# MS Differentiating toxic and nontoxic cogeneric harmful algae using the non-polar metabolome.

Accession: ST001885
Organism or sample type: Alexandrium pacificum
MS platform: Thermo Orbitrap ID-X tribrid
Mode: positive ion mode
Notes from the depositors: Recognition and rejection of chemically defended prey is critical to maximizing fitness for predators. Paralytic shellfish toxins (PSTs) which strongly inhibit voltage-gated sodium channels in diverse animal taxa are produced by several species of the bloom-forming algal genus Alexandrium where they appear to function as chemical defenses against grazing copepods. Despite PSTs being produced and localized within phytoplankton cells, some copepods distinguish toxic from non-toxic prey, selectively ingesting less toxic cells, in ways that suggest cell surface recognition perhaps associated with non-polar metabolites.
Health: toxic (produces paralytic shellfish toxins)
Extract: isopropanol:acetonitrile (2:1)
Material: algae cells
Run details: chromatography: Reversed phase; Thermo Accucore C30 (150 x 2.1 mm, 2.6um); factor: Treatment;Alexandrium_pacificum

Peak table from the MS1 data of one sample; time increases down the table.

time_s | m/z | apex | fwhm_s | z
397 | 596.561 | 1.4e6 | 4 | 1
397 | 652.624 | 8.5e5 | 4 | 1
398 | 568.530 | 3.1e6 | 4 | 1
398 | 638.608 | 2.1e6 | 4 | 1
398 | 573.485 | 8.7e5 | 3 | 1
398 | 748.567 | 7.1e5 | 4 | 1
398 | 886.713 | 3.4e6 | 4 | 1
398 | 551.503 | 3.3e6 | 4 | 1
398 | 971.695 | 2.2e6 | 3 | 1
398 | 928.760 | 1.5e6 | 3 | 1
398 | 799.643 | 1.0e6 | 6 | 1
399 | 1369.821 | 1.4e6 | 4 | 1
399 | 822.682 | 1.3e6 | 4 | 1
399 | 1386.848 | 1.3e6 | 3 | 1
399 | 883.643 | 9.0e5 | 4 | 1
399 | 1062.833 | 3.7e6 | 4 | 1
399 | 1076.849 | 2.4e6 | 4 | 1
399 | 1020.786 | 8.6e5 | 4 | 1
400 | 761.641 | 2.2e6 | 3 | 1
400 | 906.776 | 1.7e6 | 4 | 1
400 | 798.640 | 1.5e6 | 6 | -
400 | 1582.138 | 1.4e6 | 3 | 1
400 | 973.732 | 7.9e5 | 10 | -
400 | 904.703 | 3.5e6 | 13 | -
400 | 1099.709 | 1.4e6 | 3 | 1
400 | 618.525 | 1.3e6 | 3 | 1
400 | 688.588 | 9.6e5 | 4 | 1
400 | 818.630 | 8.0e5 | 4 | 1
400 | 880.694 | 7.8e5 | 6 | -
401 | 800.604 | 1.4e6 | 5 | 1
401 | 898.713 | 1.1e6 | 11 | 1
401 | 932.733 | 7.1e5 | 6 | -
401 | 1228.909 | 6.9e5 | 3 | 1
401 | 910.692 | 3.1e6 | 3 | 1
401 | 934.692 | 2.8e6 | 3 | 1
401 | 976.739 | 2.4e6 | 3 | 1
401 | 598.577 | 1.9e6 | 3 | 1
401 | 990.755 | 1.8e6 | 3 | 1
401 | 887.616 | 1.7e6 | 3 | 1
401 | 911.617 | 1.6e6 | 3 | 1
401 | 1120.769 | 1.6e6 | 4 | 1
401 | 806.687 | 1.3e6 | 3 | 1
401 | 910.714 | 1.1e6 | 6 | -
401 | 740.640 | 1.0e6 | 3 | 1
401 | 784.625 | 7.4e5 | 6 | 1
402 | 894.661 | 3.8e6 | 3 | 1
402 | 879.691 | 3.4e6 | 8 | -
402 | 952.739 | 3.3e6 | 3 | 1
402 | 906.260 | 3.2e6 | 3 | 1
402 | 948.729 | 2.4e6 | 8 | -
402 | 966.755 | 1.8e6 | 3 | -
402 | 994.722 | 1.1e6 | 4 | 1
402 | 872.698 | 1.1e6 | 8 | 1
402 | 698.572 | 7.6e5 | 3 | 1
403 | 884.755 | 7.5e5 | 3 | 1
403 | 806.630 | 3.0e6 | 3 | 1
403 | 1332.913 | 1.7e6 | 3 | 1
403 | 911.717 | 7.2e5 | 6 | -
404 | 782.645 | 1.5e6 | 5 | 1
404 | 1800.293 | 1.1e6 | 3 | 1
404 | 1290.868 | 8.4e5 | 2 | -
404 | 680.703 | 3.2e6 | 3 | 1
404 | 694.719 | 2.7e6 | 4 | 1
404 | 949.732 | 1.5e6 | 8 | -
404 | 884.698 | 1.3e6 | 5 | 1
404 | 1761.403 | 1.3e6 | 3 | 1
404 | 1047.818 | 8.2e5 | 6 | 1
404 | 1824.450 | 7.0e5 | 2 | 1
405 | 1118.787 | 4.2e6 | 3 | 1
405 | 936.786 | 3.8e6 | 4 | 1
405 | 950.802 | 3.3e6 | 4 | 1
405 | 962.802 | 2.7e6 | 4 | 1
405 | 664.588 | 1.2e6 | 3 | 1
405 | 877.675 | 7.7e5 | 3 | -
405 | 1001.540 | 6.9e5 | 3 | -
405 | 892.724 | 4.4e6 | 4 | 1
405 | 812.698 | 3.7e6 | 4 | 1
405 | 1020.738 | 9.5e5 | 3 | 1
405 | 1777.356 | 8.5e5 | 4 | 1
406 | 1382.929 | 3.5e6 | 3 | 1
406 | 910.693 | 3.1e6 | 2 | -
406 | 887.616 | 2.8e6 | 3 | 1
406 | 1018.807 | 1.4e6 | 4 | 1
406 | 905.707 | 2.8e6 | 13 | 1
406 | 1004.792 | 1.8e6 | 4 | 1
406 | 976.818 | 1.6e6 | 4 | 1
406 | 1748.292 | 8.6e5 | 2 | -
406 | 938.723 | 7.8e5 | 3 | 1
406 | 792.606 | 7.6e5 | 6 | -
407 | 880.703 | 4.9e6 | 7 | 1
407 | 870.661 | 4.8e6 | 4 | 1
407 | 900.729 | 4.2e6 | 4 | 1
407 | 906.740 | 2.4e6 | 3 | 1
407 | 880.724 | 2.0e6 | 3 | 1
407 | 804.672 | 1.3e6 | 10 | 1
407 | 1797.304 | 1.3e6 | 3 | 1
407 | 820.646 | 1.2e6 | 4 | -
407 | 844.645 | 1.1e6 | 3 | 1
407 | 854.687 | 9.9e5 | 8 | -
408 | 978.755 | 5.2e6 | 3 | 1
408 | 937.632 | 4.8e6 | 4 | 1
408 | 856.703 | 2.5e6 | 8 | 1
408 | 992.770 | 2.5e6 | 3 | 1
408 | 988.818 | 2.4e6 | 4 | 1
408 | 959.687 | 2.0e6 | 4 | 1
408 | 988.739 | 1.8e6 | 3 | 1
408 | 913.632 | 1.1e6 | 4 | -
408 | 173.448 | 1.1e6 | 9 | -
408 | 810.640 | 7.2e5 | 7 | 1
408 | 896.677 | 2.7e6 | 6 | 1
408 | 915.748 | 1.9e6 | 3 | 1
408 | 1847.320 | 1.8e6 | 3 | 1
408 | 936.707 | 1.4e6 | 4 | -
408 | 740.640 | 1.3e6 | 4 | 1
408 | 1014.833 | 1.3e6 | 4 | 1
408 | 780.672 | 1.1e6 | 4 | 1
408 | 1282.898 | 1.1e6 | 3 | 1
408 | 647.459 | 1.1e6 | 3 | 1
408 | 977.800 | 1.0e6 | 3 | -
408 | 1192.933 | 8.9e5 | 3 | -
408 | 1254.866 | 8.3e5 | 4 | 1
408 | 786.640 | 8.0e5 | 9 | -
408 | 508.545 | 7.7e5 | 3 | -
409 | 944.755 | 4.3e6 | 3 | 1
409 | 974.744 | 2.9e6 | 6 | 1
409 | 917.579 | 1.9e6 | 7 | 1
409 | 926.745 | 1.9e6 | 3 | 1
409 | 924.729 | 1.7e6 | 6 | 1
409 | 766.656 | 1.3e6 | 4 | 1
409 | 848.698 | 1.2e6 | 4 | 1
409 | 1028.849 | 9.5e5 | 4 | 1
409 | 976.796 | 9.3e5 | 5 | -
409 | 1170.818 | 2.4e6 | 3 | 1
409 | 956.734 | 1.8e6 | 11 | 1
409 | 1214.894 | 1.3e6 | 3 | 1
409 | 822.719 | 1.2e6 | 4 | 1
409 | 914.635 | 9.2e5 | 4 | -
409 | 808.645 | 9.0e5 | 3 | -
410 | 1044.771 | 4.7e6 | 3 | 1
410 | 1064.849 | 1.6e6 | 4 | 1
410 | 1149.758 | 1.6e6 | 3 | 1
410 | 1078.865 | 1.2e6 | 3 | 1
410 | 1020.823 | 9.2e5 | 4 | 1
410 | 1000.796 | 9.0e5 | 7 | 1
410 | 998.745 | 7.6e5 | 5 | 1
410 | 931.722 | 5.4e6 | 7 | -
410 | 994.771 | 3.3e6 | 4 | 1
410 | 579.535 | 1.8e6 | 3 | 1
410 | 619.527 | 1.7e6 | 3 | -
410 | 1216.066 | 1.7e6 | 3 | 1
410 | 764.640 | 1.6e6 | 4 | 1
410 | 640.588 | 1.4e6 | 4 | 1
410 | 1211.110 | 1.3e6 | 3 | 1
410 | 832.703 | 1.1e6 | 4 | -
410 | 1048.760 | 9.6e5 | 3 | 1
410 | 1006.807 | 8.8e5 | 3 | 1
410 | 750.559 | 8.4e5 | 9 | -
410 | 955.700 | 8.2e5 | 5 | 1
410 | 668.583 | 6.8e5 | 2 | -
411 | 624.677 | 2.0e6 | 3 | 1
411 | 708.614 | 1.4e6 | 3 | 1
411 | 904.760 | 1.3e6 | 6 | 1
411 | 638.692 | 1.3e6 | 3 | 1
411 | 1007.289 | 1.0e6 | 2 | -
411 | 911.674 | 9.7e5 | 4 | 1
411 | 910.749 | 7.1e5 | 4 | -
411 | 1024.854 | 7.0e5 | 3 | 1
411 | 980.278 | 5.3e6 | 3 | 1
411 | 912.708 | 3.6e6 | 3 | 1
411 | 537.572 | 3.1e6 | 3 | 1
411 | 889.632 | 2.9e6 | 4 | 1
411 | 834.682 | 2.6e6 | 3 | 1
411 | 1070.787 | 1.5e6 | 3 | 1
411 | 954.776 | 1.5e6 | 4 | 1
411 | 860.698 | 1.2e6 | 3 | 1
411 | 770.687 | 8.6e5 | 3 | -
411 | 918.776 | 7.9e5 | 6 | 1
411 | 940.739 | 6.9e5 | 6 | 1
412 | 872.677 | 3.3e6 | 4 | 1
412 | 870.740 | 2.0e6 | 3 | 1
412 | 1026.776 | 1.6e6 | 6 | 1
412 | 834.661 | 8.6e5 | 2 | -
412 | 796.703 | 8.1e5 | 2 | 1
412 | 758.630 | 3.3e6 | 3 | 1
412 | 1148.801 | 2.1e6 | 4 | 1
412 | 846.661 | 1.6e6 | 5 | -
412 | 656.583 | 1.5e6 | 3 | 1
412 | 1146.817 | 1.4e6 | 3 | -
412 | 1851.350 | 1.3e6 | 3 | 1
412 | 1801.335 | 1.3e6 | 2 | 1
412 | 874.714 | 1.0e6 | 7 | 1
412 | 784.645 | 1.0e6 | 4 | -
412 | 1308.913 | 9.6e5 | 8 | 1
412 | 1127.740 | 7.7e5 | 5 | -
412 | 173.449 | 7.1e5 | 4 | -
413 | 939.647 | 4.9e6 | 5 | 1
413 | 961.703 | 1.9e6 | 4 | -
413 | 640.624 | 1.8e6 | 4 | 1
413 | 553.519 | 1.3e6 | 3 | 1
413 | 990.755 | 1.3e6 | 3 | 1
413 | 902.744 | 1.3e6 | 4 | 1
413 | 1178.866 | 9.4e5 | 3 | 1
414 | 850.713 | 4.8e6 | 3 | 1
414 | 916.739 | 4.6e6 | 4 | 1
414 | 570.546 | 1.7e6 | 3 | 1
414 | 909.738 | 1.5e6 | 14 | -
414 | 946.692 | 1.4e6 | 4 | 1
414 | 1750.307 | 1.2e6 | 2 | 1
414 | 826.714 | 1.1e6 | 4 | 1
414 | 654.640 | 7.6e5 | 3 | -
414 | 1022.754 | 5.3e6 | 4 | 1
414 | 882.719 | 4.1e6 | 7 | 1
414 | 820.646 | 3.0e6 | 3 | 1
414 | 876.729 | 1.8e6 | 4 | 1
414 | 886.713 | 1.2e6 | 6 | -
414 | 928.739 | 1.0e6 | 4 | 1
414 | 900.765 | 8.9e5 | 6 | 1
414 | 1147.821 | 8.6e5 | 4 | -
414 | 1381.928 | 7.5e5 | 3 | 1
414 | 1096.803 | 7.4e5 | 5 | 1
414 | 928.757 | 7.1e5 | 8 | -
414 | 855.669 | 7.0e5 | 4 | -
415 | 830.687 | 3.3e6 | 6 | 1
415 | 837.601 | 2.2e6 | 4 | 1
415 | 938.693 | 1.6e6 | 4 | 1
415 | 961.769 | 1.5e6 | 5 | -
415 | 1010.781 | 1.5e6 | 5 | -
415 | 808.645 | 1.4e6 | 4 | 1
415 | 960.765 | 1.4e6 | 6 | -
415 | 812.656 | 1.2e6 | 5 | 1
415 | 986.772 | 1.2e6 | 6 | -
415 | 886.744 | 8.4e5 | 13 | -
415 | 806.687 | 8.0e5 | 13 | 1
415 | 952.796 | 7.9e5 | 6 | 1
415 | 1005.716 | 7.2e5 | 7 | -
415 | 770.630 | 6.9e5 | 2 | -
415 | 1167.868 | 6.9e5 | 4 | -
415 | 937.689 | 1.7e6 | 3 | -
415 | 834.717 | 1.6e6 | 3 | -
415 | 832.702 | 1.6e6 | 4 | -
415 | 1002.812 | 1.5e6 | 6 | 1
415 | 890.687 | 1.3e6 | 4 | 1
415 | 1016.828 | 9.6e5 | 4 | 1
416 | 901.584 | 3.4e6 | 4 | 1
416 | 908.734 | 2.4e6 | 14 | -
416 | 948.729 | 1.1e6 | 3 | -
416 | 331.284 | 8.2e5 | 5 | -
416 | 338.342 | 7.4e5 | 10 | -
416 | 980.770 | 2.9e6 | 4 | 1
416 | 901.732 | 2.3e6 | 7 | 1
416 | 1178.917 | 1.2e6 | 4 | 1
416 | 869.558 | 9.0e5 | 3 | 1
416 | 835.642 | 8.3e5 | 7 | 1
417 | 744.593 | 4.4e6 | 3 | 1
417 | 834.719 | 3.1e6 | 3 | 1
417 | 861.680 | 1.9e6 | 2 | -
417 | 994.786 | 1.9e6 | 4 | 1
417 | 915.648 | 1.6e6 | 4 | 1
417 | 839.674 | 1.2e6 | 4 | 1
417 | 891.647 | 1.1e6 | 3 | -
417 | 914.724 | 9.9e5 | 3 | -
417 | 1192.881 | 9.6e5 | 3 | 1
417 | 780.629 | 8.6e5 | 4 | 1
417 | 898.692 | 3.6e6 | 3 | 1
417 | 965.663 | 3.4e6 | 4 | 1
417 | 956.771 | 3.1e6 | 3 | -
417 | 872.677 | 2.9e6 | 6 | 1
417 | 982.750 | 2.2e6 | 6 | 1
417 | 810.719 | 1.6e6 | 3 | 1
417 | 860.734 | 1.4e6 | 5 | -
417 | 794.687 | 1.3e6 | 3 | 1
417 | 768.672 | 1.1e6 | 3 | 1
417 | 738.604 | 8.4e5 | 4 | -
417 | 1052.828 | 6.9e5 | 6 | 1
418 | 1044.802 | 4.1e6 | 3 | 1
418 | 900.729 | 3.3e6 | 7 | -
418 | 1021.805 | 2.8e6 | 8 | 1
418 | 988.739 | 2.8e6 | 4 | -
418 | 946.771 | 2.0e6 | 4 | 1
418 | 1008.793 | 2.0e6 | 3 | 1
418 | 926.745 | 2.0e6 | 9 | 1
418 | 972.708 | 8.5e5 | 3 | 1
418 | 1016.770 | 7.8e5 | 2 | -
418 | 856.682 | 7.1e5 | 3 | 1
419 | 626.608 | 4.2e6 | 4 | 1
419 | 964.739 | 2.2e6 | 4 | 1
419 | 810.661 | 1.7e6 | 5 | 1
419 | 1081.308 | 1.3e6 | 3 | 1
419 | 746.630 | 7.5e5 | 4 | -
419 | 918.755 | 5.0e6 | 3 | 1
419 | 1004.849 | 4.7e6 | 4 | 1
419 | 978.833 | 3.8e6 | 3 | 1
419 | 839.616 | 3.3e6 | 3 | 1
419 | 941.663 | 2.9e6 | 6 | 1
419 | 862.692 | 2.6e6 | 4 | 1
419 | 948.787 | 1.6e6 | 2 | 1
419 | 1219.952 | 1.6e6 | 3 | -
419 | 1016.849 | 8.5e5 | 4 | 1
419 | 631.564 | 7.4e5 | 6 | -
419 | 900.698 | 7.0e5 | 4 | -
419 | 740.619 | 6.9e5 | 6 | 1
420 | 832.703 | 4.8e6 | 7 | 1
420 | 917.579 | 2.7e6 | 3 | 1
420 | 822.661 | 2.5e6 | 3 | 1
420 | 837.658 | 1.4e6 | 7 | -
420 | 1218.949 | 1.2e6 | 3 | -
420 | 930.754 | 1.0e6 | 3 | -
420 | 987.783 | 8.5e5 | 6 | -
420 | 889.689 | 7.9e5 | 6 | -
420 | 852.729 | 6.9e5 | 5 | 1
420 | 892.703 | 1.6e6 | 3 | 1
420 | 1573.967 | 1.1e6 | 3 | 1
420 | 964.708 | 1.0e6 | 4 | -
420 | 963.705 | 8.9e5 | 3 | -
420 | 878.745 | 8.8e5 | 6 | 1
420 | 1042.805 | 8.5e5 | 4 | 1
420 | 758.630 | 7.6e5 | 4 | -
420 | 877.732 | 7.2e5 | 6 | -
421 | 808.703 | 3.3e6 | 4 | 1
421 | 992.791 | 1.6e6 | 3 | 1
421 | 695.561 | 1.3e6 | 3 | 1
421 | 902.781 | 1.1e6 | 7 | 1
421 | 796.682 | 4.5e6 | 4 | 1
421 | 712.588 | 3.6e6 | 4 | 1
421 | 917.663 | 2.0e6 | 4 | 1
421 | 1068.820 | 1.9e6 | 4 | 1
421 | 952.760 | 1.8e6 | 8 | 1
421 | 904.761 | 1.5e6 | 3 | -
421 | 734.630 | 7.9e5 | 4 | 1
422 | 884.734 | 4.8e6 | 15 | 1
422 | 858.719 | 4.4e6 | 13 | -
422 | 910.750 | 3.8e6 | 8 | 1
422 | 1020.802 | 3.6e6 | 7 | -
422 | 878.781 | 1.9e6 | 4 | 1
422 | 928.739 | 1.7e6 | 3 | 1
422 | 929.616 | 1.5e6 | 4 | 1
422 | 846.661 | 1.4e6 | 4 | 1
422 | 942.755 | 1.2e6 | 3 | 1
422 | 892.797 | 1.2e6 | 4 | 1
422 | 928.797 | 1.1e6 | 12 | 1
422 | 940.721 | 1.0e6 | 3 | 1
422 | 1077.758 | 7.8e5 | 4 | 1
422 | 914.745 | 7.3e5 | 6 | 1
422 | 1831.381 | 6.9e5 | 4 | 1
422 | 970.786 | 4.3e6 | 3 | 1
422 | 996.802 | 3.6e6 | 3 | 1
422 | 954.776 | 2.4e6 | 4 | 1
422 | 991.679 | 1.4e6 | 4 | 1
422 | 918.719 | 1.3e6 | 6 | 1
422 | 832.682 | 1.2e6 | 3 | 1
422 | 941.742 | 1.2e6 | 4 | -
422 | 990.797 | 9.9e5 | 4 | 1
422 | 952.797 | 8.5e5 | 6 | -
422 | 954.812 | 7.6e5 | 13 | -
423 | 934.750 | 4.7e6 | 7 | 1
423 | 1056.802 | 3.8e6 | 4 | 1
423 | 990.755 | 3.7e6 | 4 | 1
423 | 1070.817 | 2.5e6 | 3 | 1
423 | 1158.818 | 1.2e6 | 3 | 1
423 | 876.729 | 1.2e6 | 6 | -
423 | 711.734 | 1.1e6 | 3 | 1
423 | 988.796 | 8.3e5 | 6 | 1
423 | 1907.412 | 7.3e5 | 2 | 1
424 | 967.679 | 3.7e6 | 4 | 1
424 | 882.698 | 3.4e6 | 4 | 1
424 | 697.718 | 2.1e6 | 3 | 1
424 | 784.645 | 2.0e6 | 4 | 1
424 | 1606.153 | 1.1e6 | 3 | 1
424 | 1019.790 | 9.5e5 | 3 | -
424 | 772.646 | 8.9e5 | 4 | -
424 | 1417.122 | 8.3e5 | 3 | 1
425 | 906.755 | 4.4e6 | 3 | 1
425 | 920.770 | 3.0e6 | 3 | 1
425 | 742.635 | 2.9e6 | 4 | 1
425 | 1056.820 | 2.7e6 | 3 | 1
425 | 849.680 | 1.9e6 | 7 | -
425 | 810.719 | 1.6e6 | 4 | 1
425 | 1030.806 | 1.1e6 | 3 | 1
425 | 888.764 | 9.8e5 | 7 | -
425 | 960.765 | 9.0e5 | 9 | -
425 | 815.675 | 8.3e5 | 7 | 1
425 | 1250.881 | 7.2e5 | 3 | 1
425 | 1082.836 | 4.6e6 | 3 | 1
425 | 1050.785 | 3.3e6 | 3 | 1
425 | 716.619 | 2.1e6 | 3 | 1
425 | 888.729 | 1.8e6 | 2 | -
425 | 841.632 | 1.3e6 | 8 | -
425 | 973.803 | 1.2e6 | 2 | -
425 | 810.697 | 8.0e5 | 3 | -
426 | 862.713 | 2.0e6 | 4 | 1
426 | 1155.327 | 1.4e6 | 3 | 1
426 | 932.792 | 1.4e6 | 4 | 1
426 | 958.807 | 1.4e6 | 3 | 1
426 | 938.781 | 1.3e6 | 5 | 1
426 | 946.807 | 1.0e6 | 3 | 1
426 | 972.823 | 1.0e6 | 3 | 1
426 | 1506.122 | 8.0e5 | 3 | 1
426 | 1130.808 | 7.3e5 | 3 | -
426 | 893.663 | 1.9e6 | 4 | 1
426 | 961.769 | 8.6e5 | 9 | -
